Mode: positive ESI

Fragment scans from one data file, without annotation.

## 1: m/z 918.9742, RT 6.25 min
171.066 (int. 3)  172.074 (int. 2)  208.962 (int. 3)  210.969 (int. 4)  223.972 (int. 4)  224.989 (int. 1)  225.977 (int. 4)  226.990 (int. 1)  250.992 (int. 84)  251.999 (int. 39)  252.997 (int. 100)  253.998 (int. 43)  255.003 (int. 3)  267.995 (int. 1)  269.993 (int. 1)  666.988 (int. 1)  668.988 (int. 2)

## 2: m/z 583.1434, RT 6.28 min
160.081 (int. 5)  178.086 (int. 1)  187.098 (int. 4)  212.101 (int. 1)  334.166 (int. 17)  335.170 (int. 3)  360.146 (int. 1)  382.047 (int. 1)  384.044 (int. 1)  386.102 (int. 1)  420.063 (int. 2)  527.137 (int. 2)  529.134 (int. 2)  581.146 (int. 100)

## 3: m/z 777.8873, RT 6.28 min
84.081 (int. 4)  122.096 (int. 100)  123.097 (int. 9)  214.086 (int. 3)  240.102 (int. 10)  241.105 (int. 2)  263.154 (int. 2)  291.149 (int. 7)  292.152 (int. 1)  323.175 (int. 29)  324.179 (int. 6)  711.849 (int. 3)  712.350 (int. 3)  716.841 (int. 2)  717.343 (int. 2)  735.849 (int. 3)  736.351 (int. 3)  736.852 (int. 2)

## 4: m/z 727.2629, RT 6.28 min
321.170 (int. 1)  519.195 (int. 3)  537.205 (int. 100)  538.208 (int. 34)  539.207 (int. 6)

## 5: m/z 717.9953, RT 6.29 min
174.937 (int. 12)  366.992 (int. 13)  380.000 (int. 15)  393.112 (int. 18)  394.115 (int. 24)  438.065 (int. 10)  451.073 (int. 100)  452.076 (int. 79)  464.184 (int. 18)  465.188 (int. 33)  466.184 (int. 11)  520.016 (int. 16)  521.023 (int. 50)  522.026 (int. 42)  523.024 (int. 14)  646.921 (int. 24)  647.924 (int. 29)  648.921 (int. 18)

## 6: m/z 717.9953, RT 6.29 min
366.992 (int. 10)  367.995 (int. 8)  380.000 (int. 10)  381.003 (int. 10)  394.115 (int. 31)  395.111 (int. 8)  439.068 (int. 10)  451.073 (int. 63)  452.076 (int. 100)  453.079 (int. 12)  465.189 (int. 42)  466.186 (int. 13)  521.021 (int. 33)  522.026 (int. 54)  523.024 (int. 17)  646.921 (int. 7)  647.924 (int. 37)  648.921 (int. 14)

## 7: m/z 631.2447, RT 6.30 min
96.081 (int. 3)  310.126 (int. 100)  311.129 (int. 20)  312.122 (int. 2)  322.126 (int. 15)  323.129 (int. 3)

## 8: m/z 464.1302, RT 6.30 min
213.102 (int. 3)  214.109 (int. 100)  215.113 (int. 12)  250.941 (int. 2)  367.048 (int. 1)

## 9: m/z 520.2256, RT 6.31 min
119.049 (int. 10)  119.086 (int. 1)  120.053 (int. 3)  176.107 (int. 100)  177.110 (int. 45)  178.114 (int. 5)  193.134 (int. 12)  194.137 (int. 6)  247.181 (int. 1)  249.049 (int. 2)  250.053 (int. 1)  327.096 (int. 8)  328.099 (int. 8)  329.103 (int. 1)  477.171 (int. 1)  502.206 (int. 4)  503.200 (int. 10)  504.203 (int. 2)

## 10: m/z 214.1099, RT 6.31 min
93.057 (int. 4)  168.081 (int. 2)  171.091 (int. 49)  172.092 (int. 5)  184.099 (int. 2)  185.107 (int. 1)  199.086 (int. 100)  200.087 (int. 12)

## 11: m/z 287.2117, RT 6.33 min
219.174 (int. 100)  220.177 (int. 17)  221.181 (int. 1)

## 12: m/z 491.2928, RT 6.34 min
114.091 (int. 100)  115.092 (int. 31)  116.097 (int. 1)

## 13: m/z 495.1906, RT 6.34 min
83.050 (int. 6)  165.031 (int. 5)  195.042 (int. 67)  196.042 (int. 4)  214.109 (int. 3)  245.094 (int. 3)  313.120 (int. 7)  340.005 (int. 6)  341.013 (int. 30)  342.016 (int. 5)  354.021 (int. 76)  355.024 (int. 13)  366.021 (int. 3)  369.182 (int. 14)  383.065 (int. 4)  439.127 (int. 100)  440.131 (int. 18)  493.030 (int. 5)

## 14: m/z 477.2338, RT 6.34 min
81.013 (int. 1)  89.060 (int. 4)  96.925 (int. 1)  128.953 (int. 2)  133.086 (int. 4)  136.997 (int. 100)  158.964 (int. 3)  190.912 (int. 4)  228.964 (int. 3)  244.869 (int. 1)  340.882 (int. 4)  343.130 (int. 1)  437.192 (int. 1)

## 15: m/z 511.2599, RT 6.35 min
89.060 (int. 3)  96.922 (int. 5)  105.033 (int. 6)  123.941 (int. 3)  144.080 (int. 7)  158.964 (int. 100)  249.112 (int. 2)  250.133 (int. 3)  260.117 (int. 7)  283.176 (int. 3)  358.763 (int. 3)  368.186 (int. 19)  369.188 (int. 3)  380.186 (int. 30)  381.190 (int. 8)  469.380 (int. 3)  507.878 (int. 6)  508.872 (int. 2)

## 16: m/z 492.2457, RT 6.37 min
328.187 (int. 2)  462.235 (int. 100)  463.238 (int. 52)  464.241 (int. 8)

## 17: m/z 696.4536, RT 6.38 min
91.054 (int. 8)  187.144 (int. 24)  192.102 (int. 4)  220.096 (int. 4)  305.195 (int. 4)  316.186 (int. 3)  333.180 (int. 19)  334.184 (int. 3)  377.170 (int. 100)  378.173 (int. 21)  448.207 (int. 87)  449.211 (int. 21)  504.268 (int. 5)  563.306 (int. 43)  564.310 (int. 14)  577.321 (int. 4)  619.369 (int. 3)  633.385 (int. 7)

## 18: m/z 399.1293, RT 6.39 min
107.051 (int. 6)  108.052 (int. 1)  205.005 (int. 6)  206.012 (int. 5)  207.004 (int. 14)  208.005 (int. 1)  269.054 (int. 1)  310.062 (int. 14)  311.066 (int. 55)  312.059 (int. 100)  313.063 (int. 20)  314.066 (int. 2)  357.146 (int. 1)

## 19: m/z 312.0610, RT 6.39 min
107.048 (int. 13)  108.052 (int. 3)  205.002 (int. 23)  206.008 (int. 36)  207.002 (int. 100)  208.005 (int. 12)  268.060 (int. 1)  269.054 (int. 3)

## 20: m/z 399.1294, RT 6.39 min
107.048 (int. 6)  108.052 (int. 1)  205.005 (int. 6)  206.010 (int. 6)  207.002 (int. 14)  208.009 (int. 1)  269.053 (int. 1)  310.062 (int. 14)  311.065 (int. 54)  312.059 (int. 100)  313.062 (int. 20)  314.066 (int. 2)

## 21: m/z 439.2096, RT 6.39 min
180.065 (int. 4)  181.059 (int. 3)  214.108 (int. 3)  226.108 (int. 100)  227.107 (int. 14)

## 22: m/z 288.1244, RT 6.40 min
88.076 (int. 67)  89.079 (int. 3)  95.085 (int. 1)  106.085 (int. 100)  107.090 (int. 4)  140.143 (int. 3)  227.200 (int. 33)  228.204 (int. 5)  244.087 (int. 4)  261.113 (int. 2)  270.242 (int. 3)  271.098 (int. 1)

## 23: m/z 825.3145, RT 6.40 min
151.096 (int. 1)  507.120 (int. 2)  617.181 (int. 2)  642.189 (int. 3)  643.191 (int. 1)  644.187 (int. 1)  657.211 (int. 12)  658.215 (int. 4)  659.210 (int. 4)  752.249 (int. 1)  771.327 (int. 6)  772.330 (int. 2)  773.326 (int. 1)  789.337 (int. 1)  807.303 (int. 100)  808.306 (int. 51)  809.301 (int. 44)

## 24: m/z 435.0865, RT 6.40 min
80.948 (int. 19)  123.940 (int. 32)  150.125 (int. 12)  155.106 (int. 20)  158.964 (int. 59)  162.907 (int. 37)  164.920 (int. 49)  173.080 (int. 11)  175.783 (int. 10)  184.888 (int. 33)  201.148 (int. 18)  248.198 (int. 11)  284.283 (int. 12)  323.126 (int. 22)  335.296 (int. 7)  349.179 (int. 8)  349.677 (int. 11)  419.113 (int. 100)

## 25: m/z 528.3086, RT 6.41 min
219.174 (int. 100)  220.177 (int. 16)  310.141 (int. 7)  311.144 (int. 1)

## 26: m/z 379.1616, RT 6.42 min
157.080 (int. 16)  158.083 (int. 6)  159.081 (int. 17)  160.079 (int. 4)  220.091 (int. 76)  221.094 (int. 50)  222.092 (int. 100)  223.094 (int. 41)  246.106 (int. 40)  247.110 (int. 32)  248.107 (int. 52)  249.106 (int. 26)  288.129 (int. 4)  290.123 (int. 6)  307.084 (int. 20)  308.088 (int. 16)  309.091 (int. 10)  310.104 (int. 7)

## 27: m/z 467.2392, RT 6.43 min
350.160 (int. 33)  351.163 (int. 29)  352.167 (int. 3)  368.171 (int. 100)  369.174 (int. 81)  370.176 (int. 11)  376.139 (int. 3)  377.143 (int. 2)  393.166 (int. 2)  394.150 (int. 16)  395.153 (int. 10)  396.155 (int. 2)  411.176 (int. 25)  412.179 (int. 23)  413.182 (int. 3)

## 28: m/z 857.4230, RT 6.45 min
340.153 (int. 2)  440.205 (int. 100)  441.209 (int. 27)  442.212 (int. 3)

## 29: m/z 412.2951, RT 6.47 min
98.919 (int. 1)  120.044 (int. 1)  139.914 (int. 2)  316.201 (int. 36)  317.204 (int. 6)  371.162 (int. 100)  372.165 (int. 19)  373.160 (int. 3)  409.843 (int. 2)

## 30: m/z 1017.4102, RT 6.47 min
174.013 (int. 2)  198.013 (int. 3)  216.024 (int. 8)  276.046 (int. 3)  359.081 (int. 3)  377.092 (int. 4)  660.345 (int. 17)  661.348 (int. 8)  682.327 (int. 34)  683.330 (int. 9)  769.408 (int. 7)  770.413 (int. 3)  881.434 (int. 95)  882.437 (int. 45)  883.441 (int. 4)  903.416 (int. 100)  904.419 (int. 49)  905.423 (int. 6)
